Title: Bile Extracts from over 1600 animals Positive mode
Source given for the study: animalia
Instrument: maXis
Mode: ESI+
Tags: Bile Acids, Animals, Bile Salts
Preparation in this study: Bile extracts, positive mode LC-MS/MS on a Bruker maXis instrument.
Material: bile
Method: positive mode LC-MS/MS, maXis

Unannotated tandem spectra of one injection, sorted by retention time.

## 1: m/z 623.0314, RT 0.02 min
mz: 623.031 558.017 541.014 540.004 478.982 477.990 475.995 457.986 455.986 415.971 413.979 393.971 351.955 331.952
Abund: 97 38 13 100 9 39 29 9 20 15 16 26 11 11

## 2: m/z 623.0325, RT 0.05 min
mz: 623.034 558.016 541.010 540.006 477.988 475.995 455.986 415.964 413.977 393.969 353.950 351.961 331.952 125.993
Abund: 87 29 16 100 40 19 21 13 13 25 6 11 11 6

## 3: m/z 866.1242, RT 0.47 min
mz: 644.013 539.136 415.996 396.988 342.045 321.958 281.048 259.094 246.100 245.099 245.043 242.100
Abund: 31 7 6 5 5 6 9 9 26 100 8 8

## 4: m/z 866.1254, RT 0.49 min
mz: 813.814 644.970 644.010 624.997 414.015 362.929 286.130 286.088 259.082 247.094 247.015 246.106 245.100 242.099
Abund: 5 6 42 5 5 5 8 5 9 5 5 12 100 8

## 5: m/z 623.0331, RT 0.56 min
mz: 623.032 558.016 541.007 540.006 477.987 475.994 457.984 455.985 415.970 413.976 393.968 351.963 331.951 287.942
Abund: 92 30 11 100 35 24 8 21 14 13 23 12 13 7

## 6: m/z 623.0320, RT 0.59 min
mz: 623.033 558.015 541.008 540.004 477.989 475.994 455.988 415.972 413.972 393.971 351.961 331.954 289.947 287.949
Abund: 78 28 11 100 45 19 19 15 18 25 7 13 8 7

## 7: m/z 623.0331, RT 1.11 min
mz: 623.032 558.017 541.006 540.004 477.989 475.993 457.985 455.988 415.970 413.980 393.971 351.960 331.949 289.943
Abund: 86 32 11 100 36 22 8 19 12 14 25 12 12 10

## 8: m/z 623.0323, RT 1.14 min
mz: 623.032 558.018 541.008 540.003 477.989 475.997 457.981 455.985 415.968 413.978 393.969 353.953 351.962 331.954
Abund: 98 37 12 100 38 29 8 23 15 16 23 7 11 14

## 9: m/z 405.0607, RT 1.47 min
mz: 391.966 314.034 276.044 258.029 248.039 240.021 232.056 232.014 230.040 230.006 222.008 196.036 189.068 149.011
Abund: 5 9 19 100 26 22 7 5 11 5 12 5 5 5

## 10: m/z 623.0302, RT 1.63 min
mz: 623.033 558.018 541.011 540.005 478.983 477.991 475.996 457.986 455.990 415.970 413.975 393.968 351.957 331.950
Abund: 100 35 13 100 8 48 25 12 26 18 17 30 10 12

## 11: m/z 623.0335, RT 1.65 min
mz: 623.035 558.017 541.012 540.005 477.990 475.988 457.987 455.987 415.972 413.979 393.970 351.962 331.954 289.938
Abund: 95 32 16 100 46 21 10 23 16 16 25 12 13 7

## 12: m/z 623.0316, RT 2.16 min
mz: 623.032 559.021 558.016 541.010 540.005 477.989 475.995 455.989 415.972 413.976 393.972 351.960 331.955 289.945
Abund: 92 6 33 12 100 32 27 19 16 16 18 11 14 7

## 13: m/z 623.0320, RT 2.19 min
mz: 623.032 558.015 541.010 540.007 477.988 475.995 455.984 415.968 413.980 393.969 351.962 333.952 331.956 289.940
Abund: 95 37 16 100 43 26 21 21 16 27 11 8 14 7

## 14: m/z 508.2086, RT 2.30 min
mz: 508.204 333.182 333.156 332.174
Abund: 8 16 18 100

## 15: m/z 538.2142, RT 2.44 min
mz: 538.221 474.173 420.982 363.188 362.186 362.104 360.159 360.047 285.013 263.083 239.095 225.045 144.044
Abund: 12 5 5 12 100 7 20 5 4 4 5 6 4

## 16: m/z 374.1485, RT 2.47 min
mz: 374.145 356.150 346.152 315.099 314.096 304.108 300.063 289.097 275.077 267.063 246.114 245.106 204.065 199.098
Abund: 100 22 31 9 17 8 9 31 27 8 11 44 8 7

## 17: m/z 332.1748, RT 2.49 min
mz: 332.173 330.147 315.121 304.145 274.100 273.122 262.105 261.102 255.114 245.128 228.099 227.116 220.064 207.053
Abund: 100 13 10 10 16 48 9 33 18 10 11 15 22 18

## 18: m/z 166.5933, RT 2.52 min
mz: 165.040 151.109
Abund: 94 100

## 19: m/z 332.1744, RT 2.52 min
mz: 332.175 330.158 315.136 276.121 274.129 274.099 273.119 273.080 261.106 227.114 220.061 219.063 217.103 207.060
Abund: 100 16 7 6 7 10 29 10 25 7 20 9 7 6

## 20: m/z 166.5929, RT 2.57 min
mz: 165.083 151.036 150.067 150.051 149.058 148.048 146.055 138.069 136.056 122.040 102.971
Abund: 95 74 100 67 77 85 81 62 96 96 79

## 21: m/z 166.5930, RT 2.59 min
mz: 165.080 157.039 151.074 151.021 150.036 145.068 144.083 139.105 115.051 110.055 109.053 103.050
Abund: 100 59 49 44 61 45 48 40 90 40 52 58

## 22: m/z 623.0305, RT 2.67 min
mz: 623.032 558.019 541.005 540.006 477.990 475.993 457.981 455.987 415.968 413.978 393.973 351.960 331.951 289.948
Abund: 94 38 14 100 39 24 8 19 14 18 28 10 11 9

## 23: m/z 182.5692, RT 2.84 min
mz: 176.055 176.035 175.070 175.047 163.070 163.036 162.054 161.055 155.061 148.059 136.058 127.006 109.055 95.085
Abund: 15 16 23 21 100 22 14 24 16 38 43 14 17 13

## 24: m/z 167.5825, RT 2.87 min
mz: 165.044 164.074 163.071 161.056 155.064 149.050 148.053 137.051 136.056 135.045 110.051
Abund: 19 24 100 33 29 34 39 20 47 25 18

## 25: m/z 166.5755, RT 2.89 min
mz: 163.070 161.028 155.073 155.052 154.071 148.058 147.025 136.058 135.049 134.064 128.050
Abund: 100 17 20 16 19 38 18 17 25 14 16

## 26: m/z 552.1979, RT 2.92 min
mz: 378.178 377.174 376.163 358.136 334.184 333.180 332.175 332.088 305.093 262.099 261.096 247.080 233.063 217.062
Abund: 7 31 96 7 6 17 100 6 13 12 31 7 8 6

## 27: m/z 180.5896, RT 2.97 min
mz: 177.076 175.069 174.055 163.070 155.059 148.056 145.046 136.059 135.049 134.061 131.974 118.945 101.944 97.000
Abund: 27 70 31 100 39 65 30 67 35 89 30 25 32 27

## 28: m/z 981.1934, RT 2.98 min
mz: 361.173 360.171 317.187 316.183
Abund: 20 100 5 24

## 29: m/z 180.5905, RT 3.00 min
mz: 175.069 175.029 174.057 172.084 164.073 163.068 156.066 155.061 154.062 148.051 136.058 135.052 134.065 106.068
Abund: 40 32 23 18 19 100 30 50 15 63 47 46 40 17

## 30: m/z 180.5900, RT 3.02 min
mz: 176.988 175.063 175.029 174.061 172.056 163.067 161.031 155.059 154.068 148.054 136.057 135.046 134.060 128.046
Abund: 9 27 9 11 7 100 9 23 21 30 37 12 11 10

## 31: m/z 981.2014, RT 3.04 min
mz: 361.174 360.170 317.185 316.180
Abund: 29 100 4 30

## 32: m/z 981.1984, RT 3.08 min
mz: 361.170 360.170 316.179
Abund: 23 100 26

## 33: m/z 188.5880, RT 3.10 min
mz: 186.084 180.080 177.037 173.075 169.035 167.058 167.029 165.059 162.059 144.031
Abund: 10 10 12 100 62 15 10 9 9 9

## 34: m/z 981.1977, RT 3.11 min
mz: 361.170 360.169 360.096 317.181 316.179
Abund: 25 100 5 7 21

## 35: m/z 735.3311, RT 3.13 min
mz: 377.161 377.116 376.164 376.070 361.171 360.171 359.161 358.137 348.137 342.156 332.166 330.153 315.176 314.166
Abund: 23 5 97 4 21 100 18 5 19 7 12 16 10 5

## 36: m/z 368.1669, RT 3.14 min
mz: 361.168 360.168 359.157 348.137 344.125 331.164 330.160 317.172 316.181 316.132 315.173 314.162 300.146 245.105
Abund: 12 60 15 10 7 10 50 8 100 10 15 14 19 17

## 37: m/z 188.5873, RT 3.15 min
mz: 185.043 180.088 174.067 174.044 173.078 173.041 169.032 164.070
Abund: 5 13 12 5 100 6 8 14

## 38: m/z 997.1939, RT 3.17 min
mz: 377.169 376.165 359.164 332.176 315.169
Abund: 21 100 10 5 8

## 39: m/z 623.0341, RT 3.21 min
mz: 623.033 558.019 541.014 540.007 477.988 475.994 457.989 455.988 415.974 413.978 393.969 351.962 331.949 289.941
Abund: 80 30 12 100 40 25 7 14 16 15 21 10 9 7

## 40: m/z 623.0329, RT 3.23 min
mz: 623.031 558.016 541.006 540.006 477.989 475.994 455.987 415.970 413.980 393.968 351.962 331.953 291.940 289.944
Abund: 82 38 11 100 40 25 20 12 14 27 12 14 7 10

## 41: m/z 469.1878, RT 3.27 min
mz: 469.187 426.204 425.195 300.155 300.124 288.151 273.140 272.107 260.123 253.127 245.107 231.095 218.086 138.056
Abund: 56 22 100 16 10 16 15 12 14 11 16 17 11 30

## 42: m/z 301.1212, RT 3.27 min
mz: 257.102 256.096 255.113 242.104 241.096 240.080 229.096 227.080 226.074 225.064 213.096 212.095 198.081 162.053
Abund: 16 80 23 21 100 21 16 18 59 22 29 31 15 16

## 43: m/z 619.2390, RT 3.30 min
mz: 558.016 540.007 477.989 475.995 455.978 415.975 413.974 393.969 331.950 302.114 301.116 283.107 256.115 255.113
Abund: 32 100 42 21 17 13 11 20 9 12 62 21 12 79

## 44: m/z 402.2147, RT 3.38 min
mz: 402.215 361.175 361.145 360.171 360.060 342.159 342.113 317.182 316.184 290.111 289.098 246.107 245.110 137.062
Abund: 23 13 16 100 6 15 13 6 32 6 7 5 22 7

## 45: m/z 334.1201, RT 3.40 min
mz: 334.116 332.144 317.108 316.106 291.132 275.060 273.125 247.052 235.049 233.065 230.053 229.096 217.041 202.091
Abund: 100 12 6 21 6 6 18 7 10 6 7 11 16 5

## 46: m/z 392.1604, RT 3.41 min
mz: 375.081 374.116 374.058 348.136 283.071 263.080 255.103 235.057 230.050 217.036 203.038 170.086 164.076 130.046
Abund: 29 100 52 33 35 32 76 28 70 92 28 28 30 44

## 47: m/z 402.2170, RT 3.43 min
mz: 402.218 362.180 362.149 361.173 360.171 360.087 342.167 317.184 316.186 302.095 289.098 289.036 245.107 232.108
Abund: 27 7 11 24 100 11 18 11 23 6 8 7 15 8

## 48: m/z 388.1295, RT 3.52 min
mz: 388.127 372.135 371.127 370.107 360.136 348.100 331.096 330.089 289.100 289.061 274.139 269.089 255.113 217.036
Abund: 100 6 6 19 8 12 5 42 6 5 4 4 8 5

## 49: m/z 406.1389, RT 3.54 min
mz: 406.136 389.124 388.132 363.149 362.165 317.111 271.093 263.089 248.062 230.245 230.043 217.040 145.067 144.066
Abund: 100 17 56 8 14 7 8 13 10 12 14 21 7 8

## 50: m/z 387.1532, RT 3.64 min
mz: 346.106 345.107 328.107 327.098 299.104 285.089 283.105 258.096 257.091 255.111 253.097 241.100 229.099
Abund: 4 18 5 45 7 16 23 9 100 5 8 4 17

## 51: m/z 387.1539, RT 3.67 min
mz: 345.106 328.098 327.097 299.104 285.086 283.107 281.084 271.110 258.095 257.092 255.114 253.098 241.097 229.097
Abund: 13 7 38 7 20 21 5 6 14 100 5 7 5 14

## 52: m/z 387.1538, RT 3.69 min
mz: 345.105 327.099 291.065 287.109 285.088 283.108 281.095 258.104 258.080 257.092 255.111 253.098 229.093 100.079
Abund: 18 44 11 12 20 32 10 13 19 100 10 11 28 12

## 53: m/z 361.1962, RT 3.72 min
mz: 316.180 277.153 276.148 267.171 265.157 264.150 249.127 248.117 245.105 239.142 221.090 217.108 203.064 171.080
Abund: 39 18 30 27 36 27 33 13 38 14 19 13 13 100

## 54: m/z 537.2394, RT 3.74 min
mz: 535.278 520.234 502.266 485.247 484.252 484.210 410.273 377.247 359.235 329.206 159.126 148.004 147.079 145.108
Abund: 11 8 18 16 46 17 8 7 7 6 7 100 9 6

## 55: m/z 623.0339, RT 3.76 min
mz: 623.032 558.018 541.009 540.005 477.986 475.995 457.979 455.983 415.976 413.978 393.970 351.961 331.951 289.942
Abund: 91 26 11 100 41 18 10 21 16 14 24 10 12 6

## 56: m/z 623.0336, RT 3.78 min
mz: 623.032 558.019 541.007 540.006 477.991 475.988 455.987 415.972 413.976 395.966 393.971 351.964 331.952 245.939
Abund: 89 28 12 100 39 19 20 16 16 8 23 9 13 7

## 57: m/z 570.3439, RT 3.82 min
mz: 555.279 535.303 534.313 516.288 452.231 408.273 363.259 264.068 263.146 185.068 184.074 184.026 139.078 104.108
Abund: 9 7 5 6 5 5 4 5 5 11 100 5 4 24

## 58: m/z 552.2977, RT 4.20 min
mz: 518.294 502.299 477.261 427.279 415.325 399.288 377.236 375.219 375.179 365.280 253.191 184.077 159.120 126.025
Abund: 47 43 48 100 43 71 63 56 43 50 48 89 48 61

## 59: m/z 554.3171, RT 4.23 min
mz: 552.231 537.325 518.288 500.289 412.325 395.263 393.278 377.229 271.199 253.198 250.113 211.151 184.070 126.024
Abund: 100 45 40 35 35 39 64 55 64 35 98 62 42 54

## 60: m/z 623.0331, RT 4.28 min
mz: 623.030 558.018 541.011 540.005 477.989 475.992 455.987 415.974 413.978 393.970 351.961 331.955 289.946 269.937
Abund: 100 35 12 97 36 24 22 14 15 24 10 13 8 6

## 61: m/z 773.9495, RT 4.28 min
mz: 516.294 499.283 498.283 481.280 480.278 464.267 463.271 462.264 338.254 337.252 319.242
Abund: 9 6 23 14 48 8 27 100 5 20 4

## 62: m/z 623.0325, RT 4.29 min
mz: 623.032 558.021 541.010 540.006 477.988 475.995 457.986 455.986 415.969 413.976 393.968 351.961 331.953 289.942
Abund: 90 32 13 100 37 22 7 22 16 16 25 10 13 7

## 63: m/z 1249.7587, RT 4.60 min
mz: 1002.615 1001.600 1000.608 999.608 981.589 501.306 500.304 484.300 483.295 482.292 466.282 465.284 464.282
Abund: 8 18 34 53 6 13 48 9 23 76 11 29 100

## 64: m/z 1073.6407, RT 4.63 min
mz: 557.324 556.334 540.322 539.323 538.320 523.312 522.307 521.314 520.309 518.297 504.318 482.296 465.285 464.282
Abund: 4 10 12 32 87 5 14 28 100 4 4 5 11 35

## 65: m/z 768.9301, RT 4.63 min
mz: 523.299 522.286 520.241 504.286 502.230 486.267 482.286 466.270 465.286 464.283 339.266 201.163
Abund: 5 18 5 7 6 6 7 10 32 100 7 6

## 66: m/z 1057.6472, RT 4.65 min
mz: 540.340 538.320 523.326 522.324 521.312 520.305 506.315 505.314 504.314 502.304 482.292 466.285 465.286 464.282
Abund: 19 12 25 83 11 21 10 33 96 8 15 7 28 100

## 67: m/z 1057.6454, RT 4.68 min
mz: 558.347 541.338 540.335 523.327 522.323 506.318 505.317 504.313 464.281 379.300
Abund: 10 5 15 15 44 10 35 100 9 7

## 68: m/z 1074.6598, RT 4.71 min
mz: 558.347 541.338 540.336 523.324 522.323 506.314 505.316 504.312 379.299 250.116
Abund: 9 4 15 13 39 11 38 100 9 6

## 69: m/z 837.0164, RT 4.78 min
mz: 558.346 541.339 540.334 524.325 523.327 522.323 506.316 505.316 504.313 379.298
Abund: 8 7 19 7 22 66 9 31 100 6

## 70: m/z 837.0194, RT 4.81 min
mz: 541.336 540.335 524.324 523.328 522.324 506.315 505.316 504.313 379.299
Abund: 4 13 10 32 100 8 29 83 8

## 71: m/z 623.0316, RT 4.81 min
mz: 623.032 558.019 541.006 540.007 477.991 475.993 457.980 455.987 415.972 413.978 393.970 351.960 331.955 289.941
Abund: 89 33 12 100 39 24 8 22 17 16 24 8 13 8

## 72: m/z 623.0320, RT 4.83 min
mz: 623.032 558.016 541.011 540.006 477.989 475.994 457.982 455.986 415.975 413.976 393.969 351.962 331.953 289.941
Abund: 92 31 12 100 43 23 8 23 16 15 23 8 11 9

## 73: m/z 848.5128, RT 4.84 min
mz: 582.324 581.330 580.328 563.322 562.316 544.306 540.335 524.328 523.328 522.323 506.319 505.316 504.314 379.301
Abund: 10 27 85 8 27 10 14 10 40 100 9 25 73 7

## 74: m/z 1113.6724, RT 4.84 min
mz: 558.347 541.335 540.334 524.326 523.326 522.323 520.310 506.316 505.316 504.312 502.298 379.299
Abund: 7 5 16 7 30 100 5 6 22 78 5 5

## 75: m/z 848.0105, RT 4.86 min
mz: 582.331 581.328 580.328 563.318 562.315 544.309 540.334 526.297 524.331 523.328 522.322 506.317 505.315 504.312
Abund: 9 28 87 14 29 12 13 12 10 30 100 12 23 88

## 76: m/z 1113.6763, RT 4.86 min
mz: 558.347 541.336 540.332 524.324 523.327 522.323 520.305 506.311 505.316 504.313 502.297 379.299
Abund: 9 5 15 7 29 95 6 7 28 100 4 5

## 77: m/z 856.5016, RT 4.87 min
mz: 596.291 581.336 580.331 563.317 562.319 558.345 542.262 524.329 523.333 522.325 506.317 505.304 504.314 301.116
Abund: 19 16 80 10 32 10 12 10 24 100 10 37 89 14

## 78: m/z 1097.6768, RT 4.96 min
mz: 540.338 524.324 523.325 522.323 504.312
Abund: 10 9 32 100 7

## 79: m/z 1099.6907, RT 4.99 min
mz: 580.326 540.335 525.339 524.330 523.326 522.323 508.332 507.331 506.327 505.316 504.312
Abund: 6 12 4 18 33 100 8 28 81 6 19

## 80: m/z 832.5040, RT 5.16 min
mz: 565.339 564.335 546.316 528.318 524.341 508.328 507.333 506.328
Abund: 5 14 7 5 5 13 32 100

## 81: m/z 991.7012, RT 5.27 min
mz: 524.339 509.317 508.334 507.327 506.328 414.331 396.330
Abund: 5 5 11 30 100 13 7

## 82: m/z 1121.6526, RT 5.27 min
mz: 1051.607 1050.609 1049.595 586.317 580.318 565.339 564.330 546.330 544.281 544.209 528.308 507.335 506.330 356.185
Abund: 18 40 55 14 15 10 56 20 19 9 20 27 100 9

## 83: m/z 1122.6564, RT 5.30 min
mz: 1067.628 1050.606 1049.602 586.276 580.292 566.330 565.330 564.326 546.311 544.269 524.323 508.321 507.332 506.325
Abund: 13 38 57 11 26 11 20 57 25 23 12 16 29 100

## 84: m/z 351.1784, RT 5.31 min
mz: 235.097 221.077 203.073 198.082 197.083 194.061 191.072 189.057 185.059 182.056 169.083 154.060 151.077 149.098
Abund: 41 11 16 15 100 15 13 17 11 22 13 30 14 10

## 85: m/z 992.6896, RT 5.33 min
mz: 524.328 509.331 508.328 507.329 506.329 396.329 381.314
Abund: 5 5 12 30 100 5 6

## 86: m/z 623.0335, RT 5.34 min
mz: 623.031 558.014 541.007 540.006 477.989 475.993 457.987 455.987 415.972 413.976 393.971 351.958 331.952 289.941
Abund: 85 32 13 100 41 24 8 19 14 17 25 9 13 6

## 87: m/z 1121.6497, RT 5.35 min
mz: 1085.632 1067.630 1050.609 1049.591 580.322 565.344 564.334 564.275 542.348 525.345 524.349 508.325 507.328 506.331
Abund: 16 16 22 26 15 18 78 16 11 19 21 15 17 100

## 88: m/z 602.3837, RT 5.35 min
mz: 507.334 506.331 424.243 381.320 356.168 331.177 330.163 250.115 222.077 215.179 201.163 175.153 135.123 126.022
Abund: 24 100 8 19 9 9 9 11 8 20 16 10 10 19

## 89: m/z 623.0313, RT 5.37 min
mz: 623.032 558.017 541.006 540.007 477.991 475.993 457.988 455.986 415.970 413.975 393.969 351.959 331.954 289.942
Abund: 91 37 9 100 43 26 7 18 15 17 24 10 13 7

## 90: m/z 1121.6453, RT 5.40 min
mz: 1050.620 1049.608 586.310 580.329 565.338 564.330 546.317 544.273 528.315 524.323 508.335 507.332 507.267 506.327
Abund: 21 40 22 12 29 87 32 12 22 11 13 27 12 100

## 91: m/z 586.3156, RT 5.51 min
mz: 586.312 584.300 583.292 569.305 568.295 550.304 507.321 316.174 307.246 219.058 205.163 184.077 150.054 133.102
Abund: 100 4 4 3 3 3 4 3 3 3 3 11 3 6
